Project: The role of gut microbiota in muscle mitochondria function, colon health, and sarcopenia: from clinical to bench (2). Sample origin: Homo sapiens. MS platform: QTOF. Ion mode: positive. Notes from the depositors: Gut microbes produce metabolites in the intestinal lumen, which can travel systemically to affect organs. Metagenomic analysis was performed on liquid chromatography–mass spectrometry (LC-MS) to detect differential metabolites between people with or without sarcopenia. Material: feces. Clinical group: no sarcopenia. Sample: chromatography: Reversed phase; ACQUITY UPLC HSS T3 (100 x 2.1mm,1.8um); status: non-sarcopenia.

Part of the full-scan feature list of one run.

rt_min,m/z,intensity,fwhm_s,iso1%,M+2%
7.58,474.2,5.1e2,3,-,-
7.58,407.3,3.6e2,2,-,-
7.62,290.2,8.8e2,2,-,-
7.62,308.1,7.4e2,2,-,-
7.63,498.2,9.7e2,5,-,-
7.64,904.5,3.8e2,3,-,-
7.65,408.3,2.2e3,4,25,-
7.65,309.3,1.3e3,4,26,-
7.65,882.5,9.0e2,4,47,-
7.65,605.4,6.5e2,2,-,-
7.65,605.9,4.8e2,2,-,-
7.66,892.4,1.5e3,3,53,-
7.66,613.2,1.4e3,3,35,-
7.66,569.2,3.3e2,2,-,-
7.67,861.5,5.0e2,3,-,-
7.68,360.1,7.6e2,4,-,-
7.68,502.2,4.9e2,4,-,-
7.68,514.2,4.2e2,3,-,-
7.68,448.2,1.1e3,4,-,-
7.69,302.3,1.5e3,3,-,-
7.71,716.5,1.3e3,4,41,-
7.72,104.1,3.1e2,2,-,-
7.72,474.3,2.8e2,3,-,-
7.73,91.1,1.6e3,4,-,-
7.73,460.3,1.2e3,4,30,-
7.73,295.1,8.8e2,4,-,-
7.73,867.4,7.7e2,2,66,-
7.73,397.2,5.3e2,3,-,-
7.73,77.0,4.7e2,3,-,-
7.73,108.0,2.7e2,3,-,-
7.73,846.4,2.0e3,2,47,-
7.73,107.1,1.0e3,3,-,-
7.74,473.3,8.6e2,5,-,-
7.74,228.1,2.9e2,2,-,-
7.75,446.3,6.2e2,3,-,-
7.75,105.0,5.4e2,4,-,-
7.76,547.3,1.1e3,4,35,-
7.77,825.5,1.0e3,3,55,-
7.77,311.2,3.4e2,4,-,-
7.78,291.2,1.0e3,4,-,-
7.78,473.3,4.3e2,6,-,-
7.78,607.2,1.1e3,3,-,-
7.78,353.3,5.5e2,3,-,-
7.78,313.2,4.9e2,3,-,-
7.78,473.4,3.7e2,2,-,-
7.78,447.3,3.6e2,11,-,-
7.79,371.3,2.4e3,3,29,-
7.79,427.2,1.4e3,3,-,-
7.79,466.4,1.1e3,3,38,-
7.79,859.6,1.1e3,2,55,-
7.79,884.5,1.0e3,3,55,-
7.79,629.2,8.7e2,2,-,-
7.79,496.2,6.6e2,2,-,-
7.79,269.2,5.3e2,17,-,-
7.79,603.2,4.7e2,3,-,-
7.79,436.3,4.4e2,2,-,-
7.79,314.3,3.3e2,2,-,-
7.79,491.3,3.3e2,4,-,-
7.79,449.3,2.8e2,3,-,-
7.80,519.3,7.8e2,6,-,-
7.80,300.3,3.1e2,2,-,-
7.81,521.3,2.9e2,5,-,-
7.82,573.2,2.0e3,3,36,-
7.82,517.3,3.8e2,11,-,-
7.82,321.2,3.6e2,4,-,-
7.83,477.3,3.1e2,3,-,-
7.83,309.2,3.0e2,5,-,-
7.84,257.0,1.2e3,27,-,-
7.84,337.2,8.2e2,8,-,-
7.84,545.3,2.8e2,5,-,-
7.84,159.0,2.6e2,4,-,-
7.85,212.2,2.3e3,4,15,-
7.85,91.1,1.6e3,5,-,-
7.85,130.2,3.1e2,4,-,-
7.90,573.2,1.6e3,3,32,-
7.91,181.0,1.2e3,34,-,-
7.91,143.0,5.6e2,34,-,-
7.92,94.0,4.4e2,92,-,-
7.93,454.1,1.1e3,3,-,-
7.93,140.0,1.6e3,35,-,-
7.93,209.2,9.3e2,4,-,-
7.93,281.2,8.0e2,6,-,-
7.93,163.1,4.5e2,32,-,-
7.93,629.2,3.3e2,2,-,-
7.93,328.2,3.0e2,17,-,-
7.95,105.0,6.2e2,27,-,-
7.95,295.2,4.0e2,16,-,-
7.96,119.1,1.0e3,3,-,-
7.96,367.3,9.9e2,5,-,-
7.96,453.2,6.0e2,3,-,-
7.97,553.2,1.7e3,4,27,-
7.97,531.2,1.4e3,4,33,-
7.98,462.3,6.4e2,6,-,-
7.98,335.2,5.1e2,22,-,-
7.99,440.3,1.6e3,7,22,-
7.99,487.3,4.2e2,3,-,-
8.00,360.1,2.3e3,5,19,-
8.00,449.2,6.3e2,5,-,-
8.00,333.2,5.6e2,33,-,-
8.00,473.3,2.4e2,10,-,-
8.01,413.3,2.9e2,2,-,-
8.01,130.2,2.9e2,9,-,-
8.01,435.3,2.6e2,5,-,-
8.02,158.0,5.4e2,32,-,-
8.02,309.2,4.6e2,22,-,-
8.02,452.3,3.6e2,2,-,-
8.02,449.3,3.5e2,8,-,-
8.02,529.9,3.3e2,16,-,-
8.03,319.2,8.1e2,12,-,-
8.03,293.2,5.1e2,34,-,-
8.03,269.2,5.0e2,8,-,-
8.03,251.2,4.6e2,28,-,-
8.03,332.3,4.1e2,6,-,-
8.03,185.1,1.8e3,28,-,-
8.03,351.2,4.5e2,23,-,-
8.03,517.3,3.1e2,4,-,-
8.04,475.3,4.6e2,45,-,-
8.04,595.3,3.7e2,13,-,-
8.04,477.3,3.7e2,5,-,-
8.05,281.2,9.8e2,18,-,-
8.06,205.1,6.7e2,27,-,-
8.06,321.2,5.5e2,23,-,-
8.06,159.0,3.3e2,13,-,-
8.07,102.0,9.5e2,35,-,-
8.07,569.2,5.4e2,6,-,-
8.07,295.2,5.1e2,8,-,-
8.07,547.2,5.0e2,6,-,-
8.07,551.2,3.8e2,2,-,-
8.07,339.0,3.6e2,25,-,-
8.07,311.2,3.5e2,21,-,-
8.08,87.0,1.8e3,35,-,-
8.08,263.0,4.9e2,27,-,-
8.09,432.2,6.7e2,14,-,-
8.09,627.2,3.5e2,2,-,-
8.10,437.2,1.6e3,4,27,-
8.10,457.3,7.5e2,4,-,-
8.10,416.2,6.1e2,4,-,-
8.10,453.2,3.2e2,3,-,-
8.11,579.2,2.2e3,4,31,-
8.11,623.3,3.6e2,2,-,-
8.12,334.1,1.3e3,4,29,-
8.12,349.2,6.6e2,5,-,-
8.12,277.2,6.5e2,3,-,-
8.12,409.3,5.6e2,3,-,-
8.12,360.1,4.3e2,2,-,-
8.12,557.2,1.7e3,5,36,-
8.12,316.3,7.2e2,5,-,-
8.12,421.1,4.1e2,3,-,-
8.12,435.3,3.5e2,5,-,-
8.13,341.4,1.0e3,4,-,-
8.13,473.3,3.2e2,2,-,-
8.13,679.4,3.1e2,2,-,-
8.14,478.2,4.8e2,2,-,-
8.15,299.3,4.7e2,3,-,-
8.15,595.3,4.7e2,6,-,-
8.15,479.3,2.9e2,3,-,-
8.16,879.5,4.4e2,2,-,-
8.17,381.3,4.5e2,4,-,-
8.18,569.2,1.2e3,3,29,-
8.18,394.2,6.9e2,3,-,-
8.18,497.2,6.6e2,2,-,-
8.18,545.2,5.8e2,2,-,-
8.18,567.2,3.5e2,3,-,-
8.19,1083.4,1.4e3,2,66,-
8.20,487.3,1.8e3,4,34,-
8.20,130.2,2.8e2,5,-,-
8.21,326.2,1.3e3,3,-,-
8.21,279.2,6.0e2,21,-,-
8.22,124.0,7.4e2,34,-,-
8.22,529.2,4.4e2,3,-,-
8.22,180.1,1.4e3,3,-,-
8.22,110.1,1.1e3,3,-,-
8.22,269.1,1.0e3,3,-,-
8.22,123.0,8.8e2,2,-,-
8.22,319.2,8.5e2,9,-,-
8.22,314.2,7.5e2,6,-,-
8.22,518.1,6.4e2,2,-,-
8.22,551.2,5.5e2,2,-,-
8.22,295.2,4.9e2,8,-,-
8.22,378.1,4.7e2,2,-,-
8.22,470.1,4.2e2,2,-,-
8.22,108.0,4.2e2,25,-,-
8.22,241.1,4.1e2,2,-,-
8.22,320.1,4.0e2,2,-,-
8.23,455.1,3.5e2,2,-,-
8.24,335.2,2.8e2,5,-,-
8.25,297.2,1.1e3,18,-,-
8.25,418.4,5.1e2,3,-,-
8.25,295.2,4.8e2,2,-,-
8.25,501.3,4.8e2,20,-,-
8.27,892.6,1.8e3,2,-,-
8.27,865.5,1.6e3,1,55,-
8.27,81.0,2.8e2,6,-,-
8.27,929.5,6.3e2,4,62,-
8.28,521.3,5.6e2,16,-,-
8.28,411.3,4.4e2,4,-,-
8.29,375.3,1.1e3,4,-,-
8.29,841.5,3.5e2,2,-,-
8.31,410.3,1.5e3,5,-,-
8.31,339.3,1.1e3,5,29,-
